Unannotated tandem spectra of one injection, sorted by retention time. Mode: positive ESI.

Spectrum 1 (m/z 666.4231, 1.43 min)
strong (>30%): 184.0730
medium (5-30%): 88.1126
weak (<5%): 496.3357 581.1991 649.1523 664.2998

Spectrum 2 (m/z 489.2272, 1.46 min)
strong (>30%): 489.2277
medium (5-30%): 59.0633 105.0710 341.1300 454.3897 471.3365 472.2907 472.3370
weak (<5%): 102.1314 119.0453 119.0917 209.1128 229.0865 249.1075 267.1571 321.2527 322.2477 335.1218 341.0555 347.1821 360.2083 368.9541 369.1745 385.1088 385.1309 389.2643 404.1733 406.1962 416.2089 429.0968 429.1220 429.1570 429.2013 431.1716 447.1231 472.3643

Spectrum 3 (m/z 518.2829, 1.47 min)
strong (>30%): 313.2748 459.2473
medium (5-30%): 146.9816
weak (<5%): 86.0977 335.2566

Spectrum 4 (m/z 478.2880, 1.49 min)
strong (>30%): 88.1133 478.2912
medium (5-30%): 337.2730 460.2818
weak (<5%): 281.0470 306.2813 317.1830 355.0719 391.2244 418.2492

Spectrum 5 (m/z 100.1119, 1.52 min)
strong (>30%): 55.0574 83.0868 100.1137
weak (<5%): 53.0414 53.0510 58.0717

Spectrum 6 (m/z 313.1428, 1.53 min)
strong (>30%): 91.0557 149.0229 313.1450
medium (5-30%): 205.0869
weak (<5%): 102.1275 239.0666

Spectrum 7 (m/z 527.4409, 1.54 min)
strong (>30%): 527.4399
medium (5-30%): 59.0628 342.1832
weak (<5%): 88.1120 103.0378 133.0858 134.0924 296.1594 328.2188 421.2251 510.3997

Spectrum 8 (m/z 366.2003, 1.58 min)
strong (>30%): 88.1127 279.0937 366.1984
medium (5-30%): 201.0431 223.1098 282.1902 349.2919
weak (<5%): 84.0809 139.0164 181.0560 265.1080 265.1276 279.1827 306.1656 324.1906 331.2460 348.2874

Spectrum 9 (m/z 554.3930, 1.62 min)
strong (>30%): 496.3391
medium (5-30%): 184.0732 478.3282 554.3925
weak (<5%): 104.1077

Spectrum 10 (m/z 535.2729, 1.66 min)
strong (>30%): 535.2758
medium (5-30%): 59.0622 363.1802 414.9555 419.2260 475.3015 494.1261
weak (<5%): 88.1099 102.1287 104.1094 184.0750 255.1572 283.1843 293.1903 307.1063 339.2631 398.0392 448.2426 448.2755 453.2001 475.0856 475.1283 475.1564 475.2733 476.2369 479.2725 491.1622 518.3569

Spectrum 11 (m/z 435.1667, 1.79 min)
strong (>30%): 229.0035 435.1660
medium (5-30%): 183.0416 352.1874 352.2044 379.1074 417.3380
weak (<5%): 82.9891 88.1141 102.1288 165.0307 239.1522 251.1397 308.1248 352.1726

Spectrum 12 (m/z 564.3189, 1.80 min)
strong (>30%): 339.2497 340.2552 564.3197
medium (5-30%): 88.1123 235.1422 247.1668 248.1682 339.2705 413.1981 435.1709 460.1692 477.2841 547.2291 547.2624 547.3140
weak (<5%): 133.0621 279.1289 491.2206 546.4287

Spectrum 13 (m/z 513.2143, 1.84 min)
strong (>30%): 457.1503
medium (5-30%): 250.9850 327.2016 328.2008 513.2069
weak (<5%): 184.0719 187.0095 328.2155 393.1725 406.9657 478.4031

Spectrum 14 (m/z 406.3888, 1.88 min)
strong (>30%): 88.1134 406.3878
medium (5-30%): 207.0363 219.2166 223.0680 279.1443 281.0441 305.2231 319.1794 323.1835 346.0117 371.2325 388.2841 389.2776
weak (<5%): 55.0587 81.0770 83.0845 84.0797 88.0762 100.1097 297.0835 346.2428 388.3286

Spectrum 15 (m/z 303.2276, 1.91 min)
strong (>30%): 303.2266
medium (5-30%): 285.1828 286.1442
weak (<5%): 59.0654 88.1099 89.0373 89.1199 139.0097 181.0105 219.0924 220.0629

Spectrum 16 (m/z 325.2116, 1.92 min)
strong (>30%): 325.2111
medium (5-30%): 88.1133 180.1749 208.1682 308.2537
weak (<5%): 59.0649 83.0840 84.0821 100.1172 109.1040 128.1048 180.1574 181.0589 196.1421 198.1168 223.1103 224.1086 238.1490 238.1679 240.1731 242.1040 242.1853 308.2703

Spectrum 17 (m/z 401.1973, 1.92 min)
strong (>30%): 401.1954
medium (5-30%): 88.1133 89.1184 272.1537 296.9571 314.2039 341.0949 384.2634
weak (<5%): 59.0633 159.1228 301.1748 318.2057 342.1632

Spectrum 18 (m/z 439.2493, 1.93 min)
strong (>30%): 319.1942 439.2497
medium (5-30%): 135.0751 379.2169 422.3679
weak (<5%): 133.0662 161.1320 207.1020 240.1589 263.1257 305.1790 320.1965 352.2076

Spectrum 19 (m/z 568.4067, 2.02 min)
strong (>30%): 510.3555
medium (5-30%): 59.0644 88.1135 100.1114 184.0749 216.0635 464.1551 492.3479 527.2557 533.4213 533.4620 550.4454
weak (<5%): 104.1093 153.1312 415.1142 505.4288 508.2662 508.2998 524.1601 537.5626 550.4172

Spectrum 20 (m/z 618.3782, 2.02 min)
strong (>30%): 618.3778
medium (5-30%): 88.1132 533.3440
weak (<5%): 119.0869 263.1241 473.2553 474.2484 474.2651 495.1391 531.2899 535.2581 558.1979 558.3413 574.2510

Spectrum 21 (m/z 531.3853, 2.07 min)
strong (>30%): 531.3820
medium (5-30%): 119.0859 472.2870
weak (<5%): 133.0652 235.1507 243.1017 263.1212 279.1196 307.1117 397.2029 411.1795 411.1931 471.2183 471.2877 529.4780

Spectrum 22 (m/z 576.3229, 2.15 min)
strong (>30%): 576.3237
medium (5-30%): 88.1132 119.0858 531.2724
weak (<5%): 133.0652 235.1507 263.1279 307.1188 397.2004 411.1783 433.1541

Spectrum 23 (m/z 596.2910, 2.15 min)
strong (>30%): 596.2873
medium (5-30%): 88.1137 533.9797 560.4703 561.4625 578.4855
weak (<5%): 133.0993 533.2103 578.5062 579.4214 579.4910

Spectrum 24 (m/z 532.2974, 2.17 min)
strong (>30%): 119.0856 120.0892
medium (5-30%): 133.0647 134.0673 263.1268 264.1292 307.1201 308.1209 397.2000 398.2050 411.1797 412.1852
weak (<5%): 111.0455 117.0711 135.0813 235.1448 236.1497 243.1041 244.1047 473.2614 487.2443

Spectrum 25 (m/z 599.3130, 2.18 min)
strong (>30%): 531.2756 599.3098
medium (5-30%): 69.0458 119.0848 397.2004 477.1405 493.2054 539.2704
weak (<5%): 133.0641 219.1704 235.1520 243.0984 263.1310 279.1193 307.1130 539.1868 539.3458 581.4701

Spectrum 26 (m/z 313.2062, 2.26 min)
strong (>30%): 91.0545 149.0232 205.0845 295.1936
medium (5-30%): 239.0729 313.2051
weak (<5%): 65.0448 100.1132 121.0272 212.1278 278.1541 296.1953

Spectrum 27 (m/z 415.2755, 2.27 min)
strong (>30%): 295.1929
medium (5-30%): 355.2183 355.2505 415.2725
weak (<5%): 88.1137 119.0851 296.1966

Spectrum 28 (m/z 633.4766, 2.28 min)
strong (>30%): 573.4196
medium (5-30%): 102.1261 355.2831 453.1912 534.2935 571.1527
weak (<5%): 103.1328 355.2635 513.2158 513.3293 573.2476

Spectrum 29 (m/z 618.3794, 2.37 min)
strong (>30%): 618.3750
medium (5-30%): 88.1132
weak (<5%): 119.0851 339.2528 531.2780 546.3546 547.3554 616.5142

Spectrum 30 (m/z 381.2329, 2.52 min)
strong (>30%): 321.2094 381.2296
medium (5-30%): 88.1097 102.1281 172.9430 214.9901 260.9517 280.1746
weak (<5%): 103.1322 196.1245 225.1465 239.1399 252.0472 280.1016 280.2104 282.1795 294.1806 298.1379 298.9538 321.2357 322.2115 339.1997 364.2753 364.3177

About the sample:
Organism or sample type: Homo sapiens
Material: plasma
Method: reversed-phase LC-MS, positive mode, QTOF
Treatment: rest
Clinical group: scleroderma, low risk of PAH
Study: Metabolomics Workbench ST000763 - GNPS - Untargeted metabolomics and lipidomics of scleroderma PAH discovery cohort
